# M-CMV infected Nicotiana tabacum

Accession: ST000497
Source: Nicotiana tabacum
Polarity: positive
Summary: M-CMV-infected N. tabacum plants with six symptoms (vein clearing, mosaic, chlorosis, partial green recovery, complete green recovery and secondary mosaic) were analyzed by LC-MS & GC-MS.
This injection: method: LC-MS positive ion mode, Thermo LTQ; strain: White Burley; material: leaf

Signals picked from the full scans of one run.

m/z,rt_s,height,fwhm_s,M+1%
966.8,38,1.3e4,2,-
532.7,38,6.9e4,2,-
616.8,38,4.5e4,2,-
696.6,38,4.2e4,2,-
534.9,38,3.9e4,2,-
868.4,38,3.0e4,3,-
862.6,38,2.9e4,3,-
625.7,38,2.9e4,3,-
872.5,38,2.8e4,3,-
660.8,38,2.7e4,3,-
884.7,38,2.4e4,4,61
579.4,38,2.1e4,2,-
619.8,38,2.0e4,7,-
750.7,38,1.9e4,2,-
864.5,38,1.9e4,3,-
614.6,38,1.8e4,3,-
836.4,38,1.8e4,4,-
746.0,38,1.8e4,3,-
698.7,38,1.7e4,2,-
912.5,38,1.6e4,2,-
748.8,38,1.6e4,5,-
956.3,38,1.6e4,3,-
874.4,38,1.5e4,2,-
583.0,38,1.5e4,1,-
749.9,38,1.4e4,1,-
987.0,38,1.4e4,4,-
820.8,38,1.3e4,6,-
967.7,38,1.3e4,4,-
970.6,38,1.3e4,5,-
364.8,39,6.1e4,1,-
100.0,39,5.3e4,1,-
448.7,39,4.8e4,2,-
210.1,39,4.4e4,2,-
114.9,39,4.2e4,2,-
211.0,39,4.0e4,3,-
536.8,39,4.0e4,2,-
684.9,39,3.7e4,1,-
144.0,39,3.5e4,1,-
984.3,39,3.0e4,2,-
223.1,39,2.9e4,3,-
325.2,39,2.7e4,3,-
935.8,39,2.6e4,1,-
921.7,39,2.4e4,3,80
784.5,39,2.4e4,2,74
368.8,39,2.4e4,2,-
930.7,39,2.3e4,4,-
682.7,39,2.3e4,1,-
380.3,39,2.2e4,2,-
385.1,39,2.2e4,2,-
883.5,39,2.2e4,2,-
821.8,39,2.1e4,1,-
575.9,39,2.1e4,4,-
586.8,39,2.1e4,7,-
870.4,39,2.1e4,4,-
951.7,39,2.1e4,2,-
608.6,39,2.1e4,2,-
677.0,39,2.0e4,2,-
948.8,39,2.0e4,2,-
920.6,39,2.0e4,4,-
418.0,39,2.0e4,3,-
114.1,39,1.9e4,5,-
705.0,39,1.9e4,1,-
706.4,39,1.9e4,2,-
160.2,39,1.9e4,4,-
453.0,39,1.9e4,3,-
777.6,39,1.9e4,2,-
761.7,39,1.9e4,1,-
790.4,39,1.9e4,3,51
432.9,39,1.9e4,3,-
615.8,39,1.8e4,1,-
657.7,39,1.7e4,2,-
565.4,39,1.7e4,3,42
828.9,39,1.7e4,9,-
857.6,39,1.7e4,1,-
995.7,39,1.7e4,3,-
856.7,39,1.7e4,9,-
901.1,39,1.7e4,4,-
500.9,39,1.6e4,2,52
562.6,39,1.6e4,3,-
577.8,39,1.6e4,3,-
790.9,39,1.6e4,3,-
554.9,39,1.5e4,2,-
917.6,39,1.5e4,2,80
499.9,39,1.5e4,3,-
590.7,39,1.5e4,4,-
296.0,39,1.4e4,2,-
765.4,39,1.4e4,1,-
835.4,39,1.4e4,4,-
653.7,39,1.4e4,2,-
345.1,39,1.4e4,2,-
911.5,39,1.4e4,3,-
597.9,39,1.3e4,3,-
825.6,39,1.3e4,4,-
926.1,39,1.3e4,3,-
649.8,39,1.3e4,3,-
294.0,39,4.1e4,2,-
265.1,39,4.1e4,2,-
266.0,39,4.0e4,1,-
960.8,39,2.9e4,2,-
931.2,39,2.7e4,3,-
